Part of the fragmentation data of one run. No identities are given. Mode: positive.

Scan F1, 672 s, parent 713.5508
|| m/z || intensidad ||
|| 713.548 || 100 ||
|| 710.597 || 35 ||
|| 645.455 || 28 ||
|| 711.552 || 27 ||
|| 711.605 || 25 ||
|| 323.260 || 23 ||
|| 175.137 || 19 ||
|| 709.601 || 18 ||
|| 709.558 || 15 ||
|| 505.338 || 15 ||
|| 427.267 || 14 ||
|| 324.261 || 14 ||
|| 711.485 || 13 ||
|| 401.241 || 13 ||
|| 646.447 || 10 ||
|| 429.272 || 10 ||
|| 307.263 || 9 ||
|| 447.290 || 9 ||

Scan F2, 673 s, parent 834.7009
|| m/z || intensidad ||
|| 309.277 || 100 ||
|| 310.283 || 23 ||
|| 493.385 || 21 ||
|| 831.599 || 16 ||
|| 834.698 || 15 ||
|| 365.138 || 14 ||
|| 764.562 || 13 ||
|| 766.569 || 11 ||
|| 381.257 || 8 ||
|| 832.651 || 8 ||
|| 832.604 || 7 ||
|| 831.697 || 7 ||
|| 226.950 || 6 ||
|| 117.091 || 5 ||
|| 630.465 || 5 ||
|| 509.377 || 5 ||
|| 765.564 || 5 ||
|| 201.162 || 5 ||

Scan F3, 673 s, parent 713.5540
|| m/z || intensidad ||
|| 713.553 || 100 ||
|| 323.255 || 21 ||
|| 645.443 || 16 ||
|| 711.582 || 14 ||
|| 710.608 || 13 ||
|| 711.516 || 12 ||
|| 709.587 || 9 ||
|| 711.475 || 9 ||
|| 563.374 || 8 ||
|| 456.317 || 8 ||
|| 227.200 || 8 ||
|| 431.268 || 7 ||
|| 646.452 || 7 ||
|| 228.205 || 7 ||
|| 710.556 || 7 ||
|| 175.133 || 7 ||
|| 647.454 || 6 ||
|| 523.346 || 6 ||

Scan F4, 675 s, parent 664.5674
|| m/z || intensidad ||
|| 227.199 || 100 ||
|| 228.207 || 12 ||
|| 325.194 || 10 ||
|| 312.299 || 10 ||
|| 177.129 || 10 ||
|| 365.136 || 10 ||
|| 593.443 || 8 ||
|| 661.488 || 7 ||
|| 151.113 || 7 ||
|| 553.325 || 6 ||
|| 383.218 || 6 ||
|| 287.143 || 5 ||
|| 207.126 || 5 ||
|| 594.458 || 5 ||
|| 185.152 || 5 ||
|| 302.205 || 5 ||
|| 441.211 || 5 ||
|| 263.246 || 5 ||

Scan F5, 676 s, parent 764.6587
|| m/z || intensidad ||
|| 283.261 || 100 ||
|| 284.265 || 19 ||
|| 764.664 || 13 ||
|| 307.259 || 8 ||
|| 761.592 || 8 ||
|| 183.208 || 5 ||
|| 762.566 || 4 ||
|| 323.259 || 4 ||
|| 133.099 || 3 ||
|| 761.541 || 3 ||

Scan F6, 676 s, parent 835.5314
|| m/z || intensidad ||
|| 493.384 || 100 ||
|| 365.134 || 47 ||
|| 309.278 || 40 ||
|| 494.393 || 18 ||
|| 310.281 || 11 ||
|| 833.619 || 9 ||
|| 366.135 || 9 ||
|| 495.384 || 7 ||
|| 764.570 || 6 ||
|| 831.628 || 5 ||
|| 832.654 || 5 ||
|| 833.570 || 4 ||
|| 111.117 || 4 ||
|| 157.121 || 4 ||
|| 389.245 || 4 ||
|| 367.139 || 4 ||
|| 175.130 || 3 ||

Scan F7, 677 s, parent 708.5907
|| m/z || intensidad ||
|| 227.198 || 100 ||
|| 708.581 || 48 ||
|| 228.204 || 16 ||
|| 365.138 || 10 ||
|| 311.290 || 7 ||
|| 271.222 || 4 ||

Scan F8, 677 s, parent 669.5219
|| m/z || intensidad ||
|| 669.521 || 100 ||
|| 385.232 || 25 ||
|| 323.254 || 21 ||
|| 667.495 || 13 ||
|| 343.219 || 13 ||
|| 175.146 || 11 ||
|| 386.237 || 10 ||
|| 387.245 || 9 ||
|| 666.573 || 9 ||
|| 412.258 || 9 ||
|| 385.197 || 8 ||
|| 249.141 || 8 ||
|| 227.200 || 7 ||
|| 137.134 || 7 ||
|| 665.553 || 7 ||
|| 91.068 || 6 ||
|| 325.196 || 6 ||
|| 138.090 || 6 ||

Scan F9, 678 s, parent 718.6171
|| m/z || intensidad ||
|| 283.261 || 100 ||
|| 307.262 || 23 ||
|| 284.265 || 14 ||
|| 233.173 || 10 ||
|| 117.090 || 10 ||
|| 323.255 || 10 ||
|| 715.561 || 9 ||
|| 175.134 || 8 ||
|| 324.259 || 8 ||
|| 679.464 || 7 ||
|| 563.374 || 7 ||
|| 505.326 || 6 ||
|| 308.271 || 6 ||
|| 447.285 || 6 ||
|| 309.268 || 5 ||
|| 239.148 || 5 ||
|| 621.426 || 5 ||
|| 716.581 || 4 ||

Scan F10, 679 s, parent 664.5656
|| m/z || intensidad ||
|| 227.200 || 100 ||
|| 664.558 || 40 ||
|| 228.204 || 18 ||
|| 365.132 || 10 ||
|| 311.291 || 8 ||
|| 343.215 || 7 ||
|| 383.221 || 6 ||
|| 325.191 || 5 ||
|| 662.511 || 5 ||
|| 661.520 || 4 ||
|| 493.381 || 4 ||
|| 263.167 || 4 ||
|| 661.450 || 3 ||
|| 150.998 || 3 ||
|| 183.117 || 3 ||
|| 283.176 || 3 ||
|| 357.257 || 3 ||
|| 337.298 || 3 ||

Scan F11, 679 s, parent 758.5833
|| m/z || intensidad ||
|| 758.588 || 100 ||
|| 323.259 || 27 ||
|| 755.550 || 19 ||
|| 279.228 || 13 ||
|| 411.367 || 12 ||
|| 283.262 || 12 ||
|| 95.088 || 11 ||
|| 445.224 || 9 ||
|| 755.632 || 8 ||
|| 152.112 || 8 ||
|| 756.595 || 8 ||
|| 337.112 || 8 ||
|| 483.385 || 7 ||
|| 281.166 || 7 ||
|| 483.351 || 7 ||
|| 754.628 || 7 ||
|| 177.108 || 7 ||
|| 309.281 || 6 ||

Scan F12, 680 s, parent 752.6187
|| m/z || intensidad ||
|| 227.200 || 100 ||
|| 752.611 || 33 ||
|| 228.205 || 22 ||
|| 750.580 || 6 ||
|| 749.579 || 5 ||
|| 469.291 || 5 ||
|| 748.567 || 4 ||
|| 283.261 || 3 ||
|| 471.304 || 3 ||
|| 311.289 || 3 ||

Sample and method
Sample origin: Homo sapiens
Mass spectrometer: maXis
Study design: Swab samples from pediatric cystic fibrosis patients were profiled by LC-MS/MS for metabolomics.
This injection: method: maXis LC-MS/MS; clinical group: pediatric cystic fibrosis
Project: Pediatric CF samples
Repository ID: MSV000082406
